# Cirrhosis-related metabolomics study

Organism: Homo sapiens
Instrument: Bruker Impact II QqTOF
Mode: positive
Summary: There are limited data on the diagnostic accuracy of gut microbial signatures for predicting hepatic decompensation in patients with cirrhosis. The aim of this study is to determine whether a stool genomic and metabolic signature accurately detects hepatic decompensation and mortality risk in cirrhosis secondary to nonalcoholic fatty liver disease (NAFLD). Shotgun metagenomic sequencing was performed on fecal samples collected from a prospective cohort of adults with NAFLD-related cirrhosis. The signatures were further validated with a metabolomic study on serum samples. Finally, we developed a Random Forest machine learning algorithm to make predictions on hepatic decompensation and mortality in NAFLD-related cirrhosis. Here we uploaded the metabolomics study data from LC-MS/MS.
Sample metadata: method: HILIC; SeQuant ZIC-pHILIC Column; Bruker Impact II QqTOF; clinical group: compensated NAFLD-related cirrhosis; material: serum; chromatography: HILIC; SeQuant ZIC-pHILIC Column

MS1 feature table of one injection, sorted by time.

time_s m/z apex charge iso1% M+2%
398 643.389 2.9e3 1 37 -
398 509.387 2.8e3 - - -
407 626.363 3.3e3 1 41 -
416 181.058 8.9e3 - - -
416 518.330 3.4e3 1 32 -
419 201.092 5.4e3 - - -
419 114.059 4.4e3 - - -
421 113.038 1.0e4 - - -
421 245.083 3.6e3 - - -
426 137.050 6.3e4 1 6 -
429 471.291 6.8e3 1 26 -
429 495.291 4.2e3 1 37 -
432 121.076 3.0e4 - - -
432 433.038 2.3e4 1 21 63
432 437.033 3.1e3 - - -
432 519.291 3.0e3 - - -
438 247.150 3.0e4 1 17 3
438 188.076 7.8e3 1 16 -
438 497.307 4.0e3 - - -
438 153.046 3.2e3 - - -
438 493.289 2.8e3 - - -
450 428.284 4.0e3 1 29 -
456 182.086 7.0e4 1 12 1
456 375.146 4.4e4 1 18 4
456 358.119 1.4e4 1 16 -
456 732.255 3.1e3 - - -
458 142.091 3.9e3 - - -
461 130.054 1.7e5 1 5 1
461 84.048 1.0e4 1 5 -
461 178.092 5.7e3 - - -
461 259.098 5.6e3 1 14 -
461 452.284 3.4e3 - - -
464 418.170 4.5e3 1 23 37
464 152.036 3.9e3 - - -
464 158.122 3.5e3 - - -
470 114.059 2.9e3 - - -
470 454.300 2.8e3 1 28 -
473 328.145 3.7e3 1 23 -
479 144.106 1.2e6 1 7 -
479 287.202 7.2e4 1 15 2
